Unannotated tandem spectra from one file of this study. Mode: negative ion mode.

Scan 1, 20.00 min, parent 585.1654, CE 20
- >40%: 187.006
- <10%: 188.009; 425.091; 505.048

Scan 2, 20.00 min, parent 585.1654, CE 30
- >40%: 187.006
- <10%: 107.049; 188.009; 317.033; 345.134; 425.091

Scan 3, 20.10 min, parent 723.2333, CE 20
- >40%: 187.005
- <10%: 188.009

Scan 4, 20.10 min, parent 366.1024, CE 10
- >40%: 366.102
- <10%: 286.145

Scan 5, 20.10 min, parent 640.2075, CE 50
- >40%: 107.049; 187.006
- 10-40%: 79.956
- <10%: 74.023; 80.964; 108.052; 188.009

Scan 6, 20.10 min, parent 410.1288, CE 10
- >40%: 410.128
- <10%: 410.192; 410.227

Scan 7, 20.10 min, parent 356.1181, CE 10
- >40%: 356.118

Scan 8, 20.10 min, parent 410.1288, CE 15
- >40%: 410.128
- <10%: 113.024; 242.997; 244.005; 330.172

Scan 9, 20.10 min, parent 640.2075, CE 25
- >40%: 187.006
- <10%: 107.049; 188.009

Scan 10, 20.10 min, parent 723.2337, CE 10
- >40%: 187.006
- <10%: 188.010; 723.232

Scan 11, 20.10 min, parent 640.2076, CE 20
- >40%: 187.006
- <10%: 188.009

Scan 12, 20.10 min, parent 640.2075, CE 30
- >40%: 187.006
- <10%: 107.049; 188.009

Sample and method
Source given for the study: Homo sapiens
Title: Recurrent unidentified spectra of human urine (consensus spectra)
